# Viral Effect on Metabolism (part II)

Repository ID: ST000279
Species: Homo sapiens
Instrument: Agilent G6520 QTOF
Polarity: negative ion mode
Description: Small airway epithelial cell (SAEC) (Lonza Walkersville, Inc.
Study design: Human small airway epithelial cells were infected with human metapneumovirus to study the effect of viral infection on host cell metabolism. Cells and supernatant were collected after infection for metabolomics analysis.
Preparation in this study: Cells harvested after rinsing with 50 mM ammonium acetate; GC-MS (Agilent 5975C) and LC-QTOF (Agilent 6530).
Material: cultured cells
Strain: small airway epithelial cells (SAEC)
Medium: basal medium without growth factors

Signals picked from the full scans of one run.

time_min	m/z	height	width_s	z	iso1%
5.11	225.068	7.4e3	31	1	18
5.13	621.303	6.1e3	32	-	-
5.16	600.321	8.6e3	33	1	25
5.21	599.318	2.6e4	33	-	-
5.21	840.574	9.5e3	16	1	52
5.23	842.588	7.6e3	18	1	47
5.23	836.541	5.3e3	16	1	62
5.25	838.558	7.3e3	16	1	49
5.25	143.107	5.8e3	49	1	14
5.26	249.032	6.1e3	14	-	-
5.30	814.557	1.8e4	19	-	-
5.31	812.543	2.9e4	18	1	48
5.33	249.030	5.7e3	13	1	14
5.35	811.530	7.9e3	22	-	-
5.35	815.561	7.8e3	19	1	71
5.36	293.096	4.0e3	28	1	33
5.38	597.303	6.0e3	39	-	-
5.41	810.527	1.5e4	22	-	-
5.46	788.543	1.1e5	21	1	44
5.48	808.510	5.9e3	26	-	-
5.53	784.511	1.2e4	24	1	45
5.53	279.081	4.0e3	41	-	-
5.55	786.528	7.9e4	22	1	48
5.58	187.134	4.5e3	55	-	-
5.60	746.531	4.4e3	24	1	44
5.68	760.512	1.0e5	23	1	43
5.68	782.493	7.3e3	24	1	51
5.73	758.496	3.6e4	24	1	45
5.80	718.501	4.3e3	24	1	47
5.90	61.989	4.2e3	46	-	-
5.91	732.481	2.9e4	22	-	-
5.96	733.484	1.2e4	23	1	35
5.98	248.972	1.3e4	164	-	-
6.01	135.031	4.2e3	81	-	-
6.16	233.045	7.2e3	128	1	15
6.38	164.035	3.8e3	32	-	-
6.45	154.947	5.6e3	192	-	-
6.51	172.958	8.5e3	193	-	-
6.70	267.074	9.8e3	56	-	-
6.86	249.029	6.3e3	77	-	-
6.93	247.047	1.2e4	76	-	-
6.95	180.066	1.4e4	58	-	-
7.15	118.051	1.1e4	34	-	-
7.15	343.093	4.7e3	24	-	-
7.26	183.017	8.4e3	21	1	8
7.35	351.070	3.9e3	18	-	-
7.36	167.043	2.9e4	22	-	-
7.36	335.094	6.1e3	17	-	-
7.46	128.045	2.6e4	6	-	-
7.46	147.076	6.5e3	6	-	-
7.46	193.065	6.3e3	6	1	19
7.46	121.037	4.2e3	6	-	-
7.46	119.026	3.9e3	6	-	-
7.48	175.054	6.4e4	6	-	-
7.50	313.130	9.9e4	6	1	14
7.50	167.054	2.9e4	6	1	7
7.51	145.071	8.3e5	6	-	-
7.51	207.081	4.5e4	6	-	-
7.51	329.104	3.2e4	6	-	-
7.51	497.162	8.8e3	6	1	21
7.51	118.059	7.5e3	6	-	-
7.53	127.059	7.5e4	6	-	-
7.53	335.113	6.5e3	6	-	-
7.60	313.112	9.2e4	29	-	-
7.60	128.037	2.2e4	71	-	-
7.60	497.136	8.9e3	25	1	19
7.61	176.044	8.4e3	56	-	-
7.63	127.051	6.8e4	70	-	-
7.66	330.093	4.1e3	29	-	-
7.66	351.069	3.7e3	29	-	-
7.73	116.072	6.1e3	85	-	-
7.73	286.101	3.8e3	36	-	-
7.75	175.043	5.8e4	79	-	-
7.75	285.100	1.0e4	99	-	-
7.76	207.069	4.3e4	86	1	14
7.76	335.094	6.7e3	27	1	14
7.78	167.043	2.9e4	33	1	8
7.83	118.051	8.8e3	49	-	-
7.83	183.017	8.8e3	30	-	-
7.84	193.054	6.3e3	124	-	-
7.84	343.093	4.6e3	28	1	28
7.98	121.029	5.3e3	48	-	-
8.01	371.071	6.5e3	49	-	-
8.04	387.045	3.9e3	44	1	17
8.14	218.994	6.0e3	43	-	-
8.29	248.972	1.2e4	154	-	-
8.46	145.062	7.6e5	71	1	6
8.53	203.020	3.8e4	47	1	8
8.56	260.978	4.5e3	38	-	-
8.58	205.018	1.4e4	47	1	9
8.59	227.065	4.8e3	76	-	-
8.74	405.141	7.5e3	19	1	19
8.76	463.100	8.3e3	16	-	-
8.79	247.041	1.8e4	111	-	-
8.79	665.222	4.4e3	18	1	30
8.81	249.036	8.2e3	111	-	-
8.83	311.024	7.5e3	57	1	14
8.83	261.058	6.1e3	98	1	20
8.98	571.103	4.1e3	74	-	-
9.03	513.144	1.5e4	31	1	23
9.03	773.225	6.4e3	30	-	-
9.03	995.350	4.4e3	33	1	44
9.03	1033.306	3.7e3	31	-	-
9.04	475.189	1.8e5	34	1	22
9.04	392.159	2.0e4	42	1	21
9.11	497.171	3.4e5	102	1	20
9.11	758.254	1.6e4	102	1	64
9.16	757.251	5.2e4	102	-	-
9.24	218.103	6.1e3	55	-	-
9.31	414.141	6.7e3	48	-	-
9.33	154.062	8.8e4	74	1	10
9.39	212.021	5.5e3	69	-	-
9.49	955.971	7.8e3	104	-	-
9.53	131.046	7.7e3	72	-	-
9.58	299.048	5.0e3	36	-	-
9.61	556.132	9.8e3	65	-	-
9.64	296.052	2.2e4	61	-	-
9.64	472.919	5.5e3	38	1	11
9.68	468.925	6.6e3	39	1	15
9.68	524.298	4.8e3	18	-	-
9.69	355.005	2.3e4	52	-	-
9.69	557.126	2.0e4	66	1	23
9.69	615.085	1.9e4	51	-	-
9.69	410.966	1.3e4	44	1	13
9.69	931.128	5.3e3	47	-	-
9.71	295.050	2.2e5	62	-	-
9.71	297.047	8.2e4	61	-	-
9.71	470.921	9.0e3	38	1	13
9.71	816.213	7.7e3	63	-	-
9.71	92.928	5.2e3	43	-	-
9.71	617.083	5.1e3	54	1	25
9.71	675.041	4.8e3	45	-	-
9.73	353.007	3.1e4	52	-	-
9.73	614.090	5.7e3	51	-	-
9.73	357.006	5.1e3	48	-	-
9.74	731.003	6.5e3	39	1	25
9.76	116.972	4.6e3	43	-	-
9.76	616.087	4.5e3	51	-	-
9.78	555.129	4.5e4	67	-	-
9.78	613.088	2.5e4	51	-	-
9.78	933.125	6.4e3	47	1	35
9.78	414.961	5.3e3	43	-	-
9.78	186.044	3.8e3	97	-	-
9.79	671.046	1.1e4	45	-	-
9.79	298.049	8.8e3	60	-	-
9.79	875.167	8.6e3	53	1	34
9.81	673.044	1.3e4	44	-	-
9.81	873.169	1.0e4	52	-	-
9.84	187.042	1.4e4	101	-	-
9.84	729.005	4.8e3	37	1	25
9.84	411.201	4.4e3	49	1	23
9.86	815.210	2.3e4	63	-	-
9.86	173.104	1.7e4	52	-	-
9.86	817.208	1.2e4	63	1	32
9.86	991.084	4.4e3	38	1	34
9.88	374.989	6.8e3	39	1	15
9.89	649.301	4.3e3	61	-	-
9.91	1135.248	4.1e3	52	1	44
9.93	317.031	1.9e4	50	1	13
9.93	1075.292	7.0e3	60	1	47
9.93	376.987	4.8e3	38	-	-
9.93	1133.250	4.7e3	49	-	-
9.98	377.049	5.9e3	33	-	-
9.98	635.069	4.0e3	15	1	22
10.01	357.024	5.7e3	14	-	-
10.01	171.027	5.5e3	23	-	-
10.03	349.104	1.0e4	16	1	17
10.03	577.110	9.6e3	17	1	22
10.04	837.192	4.8e3	16	1	36
10.04	661.096	4.8e3	18	1	28
10.06	131.081	4.5e3	61	-	-
10.06	371.085	4.4e3	17	-	-
10.16	433.183	6.0e3	36	1	28
10.21	483.098	7.0e3	40	1	21
10.26	780.236	7.0e3	34	-	-
10.26	507.062	5.3e3	42	-	-
10.28	319.094	1.1e5	43	1	14
10.28	579.172	1.2e4	32	-	-
10.31	388.115	1.3e4	44	-	-
10.31	1019.332	7.0e3	98	1	39
10.34	237.091	2.3e6	106	-	-
10.34	239.089	1.1e5	106	1	10
10.34	401.096	2.5e4	42	1	18
10.34	603.136	1.1e4	37	-	-
10.34	520.156	1.1e4	37	-	-
10.34	423.077	1.1e4	41	1	19
10.34	136.007	5.7e3	44	-	-
10.34	342.078	5.0e3	44	-	-
10.36	864.219	4.0e3	34	-	-
10.38	1017.333	2.4e4	98	1	42
10.38	321.092	7.5e3	44	-	-
10.38	521.151	6.8e3	38	-	-
10.38	781.231	4.5e3	32	-	-
10.39	237.230	1.3e5	26	-	-
10.39	519.153	5.1e4	37	-	-
10.41	238.094	2.2e5	106	-	-
10.41	779.233	1.9e4	34	-	-
10.41	661.171	3.9e3	36	1	32
10.43	259.073	1.5e5	44	1	11
10.43	541.135	1.7e4	37	1	22
10.43	601.155	8.2e3	35	-	-
10.43	1123.297	5.2e3	31	-	-
10.43	337.051	3.9e3	42	-	-
10.43	1145.279	3.9e3	32	1	47
10.44	341.075	3.5e4	41	-	-
10.44	863.216	1.2e4	34	-	-
10.44	257.055	1.1e4	53	-	-
10.44	1039.315	7.9e3	31	-	-
10.48	235.075	7.8e3	44	-	-
10.49	261.070	8.6e3	45	-	-
10.49	381.066	8.1e3	42	-	-
10.49	425.060	4.2e3	43	-	-
10.51	625.116	1.5e4	38	-	-
10.51	885.197	7.5e3	34	1	36
10.51	907.180	4.7e3	35	1	42
10.51	685.138	4.6e3	36	1	36
10.51	410.097	3.9e3	43	-	-
10.54	449.161	2.0e4	46	-	-
10.56	275.048	3.9e3	38	-	-
10.58	299.065	2.2e4	44	-	-
10.58	731.083	4.1e3	34	-	-
10.59	365.036	2.7e4	39	1	13
10.59	505.080	4.2e3	39	-	-
10.61	647.099	9.8e3	37	-	-
10.61	447.039	6.3e3	41	-	-
10.61	450.164	4.9e3	44	-	-
10.61	753.064	4.3e3	28	1	24
10.63	405.029	1.3e4	24	1	13
10.68	510.992	6.4e3	20	1	15
10.69	471.000	9.6e3	19	-	-
10.71	59.014	2.5e4	160	-	-
10.71	576.965	5.1e3	17	-	-
10.73	141.017	9.7e4	133	-	-
10.74	328.983	7.8e3	38	-	-
10.78	181.007	7.8e3	81	-	-
10.78	210.038	3.8e3	58	-	-
10.79	128.035	1.1e5	55	1	7
10.79	255.981	3.8e3	21	-	-
10.81	150.017	1.0e4	25	-	-
10.81	286.972	5.8e3	46	-	-
10.81	223.019	4.9e3	94	-	-
10.83	270.942	6.6e3	47	-	-
10.83	305.023	4.5e3	96	-	-
10.84	352.944	4.6e3	34	-	-
10.86	204.969	8.1e3	51	-	-
10.88	340.106	7.3e3	21	-	-
10.89	246.981	1.4e4	55	1	10
10.89	176.983	1.3e4	126	-	-
10.89	310.932	4.0e3	44	-	-
10.89	164.978	3.7e3	52	-	-
10.91	294.903	1.5e4	41	1	5
10.91	334.895	8.1e3	32	-	-
10.93	400.867	8.5e3	32	1	8
10.93	116.964	5.0e3	112	-	-
10.94	228.931	9.7e3	44	-	-
10.94	122.967	8.4e3	51	-	-
10.96	188.939	3.0e4	48	1	3
10.96	198.965	5.3e3	65	-	-
10.98	142.020	5.5e3	121	-	-
11.01	233.046	4.0e3	72	-	-
11.09	227.101	1.4e4	48	-	-
11.11	357.026	5.9e3	21	1	12
11.11	291.056	5.2e3	25	1	14
11.11	462.990	3.8e3	21	1	16
11.13	167.080	7.8e3	21	-	-
11.14	145.098	8.5e4	55	1	8
11.14	267.093	5.8e3	19	1	13
11.14	251.062	5.1e3	21	-	-
11.14	397.018	4.1e3	20	-	-
11.16	185.091	7.8e3	25	-	-
11.16	313.185	3.8e3	15	-	-
11.69	357.170	5.6e3	40	1	29
11.83	262.954	3.8e3	69	-	-
12.08	135.030	6.0e3	17	-	-
12.28	156.990	1.1e4	51	-	-
12.34	177.039	4.0e3	187	-	-
12.43	195.051	4.6e3	17	-	-
12.48	172.957	1.1e4	123	-	-
12.48	249.032	4.4e3	64	-	-
12.51	487.282	4.3e3	80	-	-
12.53	247.044	8.2e3	136	-	-
12.56	154.946	6.2e3	130	-	-
12.63	188.934	4.4e3	5	-	-
12.71	220.887	1.4e4	31	-	-
12.71	204.913	1.3e4	32	1	6
12.73	236.861	5.3e3	31	-	-
12.74	154.915	5.4e3	31	-	-
12.81	333.059	5.6e3	10	1	12
12.84	434.296	3.8e3	80	-	-
12.88	122.967	4.8e3	33	-	-
12.89	188.938	5.2e3	25	-	-
12.91	416.268	4.6e3	119	1	34
12.93	433.295	1.2e4	82	-	-
12.93	249.025	4.4e3	32	-	-
12.94	175.043	7.0e4	152	1	13
12.99	138.941	1.2e4	32	-	-
13.08	154.012	9.3e3	8	-	-
13.09	169.986	6.7e3	10	-	-
13.11	132.030	3.6e4	10	1	5
13.14	223.994	7.7e3	17	1	7
13.14	301.065	7.5e3	7	1	11
13.14	317.040	5.1e3	6	1	16
13.14	208.019	3.9e3	17	-	-
13.19	369.010	1.3e4	11	1	16
13.19	375.018	1.2e4	12	1	14
13.21	146.046	6.8e5	12	1	6
13.21	128.035	7.8e4	12	1	7
13.21	315.080	7.1e4	11	1	13
13.21	331.054	6.0e4	10	1	13
13.21	168.028	5.0e4	15	1	7
13.21	184.001	4.3e4	15	1	6
13.21	353.035	2.8e4	11	1	14
13.21	337.061	1.5e4	11	1	13
13.21	390.991	1.1e4	12	1	14
13.23	560.025	4.7e3	11	1	24
13.23	359.043	4.5e3	12	1	21
13.23	538.042	4.2e3	10	1	28
13.24	847.110	1.2e4	10	1	36
13.24	102.056	7.5e3	11	-	-
13.24	869.091	6.7e3	10	1	36
13.26	831.135	1.3e4	9	1	36
13.28	540.052	6.7e4	13	1	20
13.28	662.100	5.4e4	12	1	25
13.33	578.007	1.0e4	13	1	21
13.33	562.033	8.9e3	15	1	21
13.34	684.082	3.8e3	14	1	33
13.38	160.061	7.5e3	10	1	10
13.63	168.041	5.6e3	16	-	-
13.64	182.059	7.7e3	16	1	8
13.64	244.058	4.8e3	15	-	-
13.68	96.970	6.2e3	15	-	-
13.68	122.970	5.1e3	56	-	-
13.71	242.080	4.6e3	15	-	-
13.78	247.046	5.2e3	79	-	-
13.79	249.026	4.4e3	58	-	-
13.94	247.048	4.5e3	13	-	-
13.98	275.124	1.3e4	12	1	16
13.98	416.268	4.9e3	76	-	-
14.04	204.913	8.0e3	74	-	-
14.19	220.887	8.7e3	74	-	-
14.21	390.253	3.8e3	79	-	-
14.23	138.941	1.0e4	77	-	-
14.23	154.916	5.3e3	54	-	-
14.24	177.042	4.3e3	75	-	-
14.46	253.020	4.0e3	77	1	26
14.61	387.995	3.8e3	28	-	-
14.63	403.970	5.1e3	24	-	-
14.66	350.039	7.8e3	25	-	-
14.66	695.077	5.3e3	18	-	-
14.68	273.091	9.1e3	17	1	23
14.68	160.007	5.8e3	17	-	-
14.69	344.031	8.9e4	20	1	14
14.69	366.013	1.7e4	24	-	-
14.69	711.051	5.5e3	19	1	35
14.69	145.062	3.9e3	15	-	-
14.71	306.076	1.8e6	17	1	12
14.71	651.113	5.6e4	13	1	26
14.71	673.095	1.8e4	16	1	28
14.71	128.035	1.3e4	18	-	-
14.71	228.098	1.0e4	17	1	11
14.71	689.068	9.2e3	16	1	27
14.71	613.157	6.8e3	12	1	27
14.71	155.082	3.8e3	16	-	-
14.73	328.057	8.8e4	20	1	13
14.73	272.088	6.8e4	17	-	-
14.73	635.139	5.8e4	13	1	25
14.73	143.046	1.8e4	16	1	7
14.73	657.121	1.1e4	15	1	29
14.73	288.065	9.9e3	16	-	-
14.73	996.152	4.9e3	12	1	46
14.73	1018.134	4.1e3	13	1	40
14.74	260.088	7.5e3	17	-	-
14.74	197.055	3.7e3	16	-	-
14.76	254.076	1.0e4	17	-	-
14.76	210.088	5.2e3	16	-	-
14.78	381.987	9.6e3	23	-	-
14.78	177.037	6.7e3	29	-	-
14.94	248.973	1.9e4	31	1	4
14.99	172.036	2.3e4	10	2	16
15.01	345.078	2.1e4	11	1	18
15.01	367.060	5.3e3	9	-	-
15.01	383.034	4.9e3	10	-	-
15.08	204.913	4.9e3	62	-	-
15.09	982.994	2.1e4	6	1	19
15.09	220.887	4.6e3	89	-	-
15.11	980.017	3.2e5	1184	1	21
15.11	1033.988	1.1e4	6	1	22
15.11	1040.038	6.3e3	7	1	25
15.11	880.022	5.1e3	1184	-	-
15.11	955.971	4.6e3	6	1	22
15.13	253.020	3.9e3	43	-	-
15.16	247.045	4.4e3	22	-	-
15.19	416.269	4.2e3	46	1	31
15.23	249.019	4.3e3	22	-	-
15.23	122.968	3.7e3	227	-	-
15.29	231.099	3.8e3	6	-	-
15.31	329.031	1.1e4	11	1	14
15.39	188.056	3.2e4	9	1	14
15.43	174.042	1.8e4	9	-	-
15.43	210.029	6.9e3	10	-	-
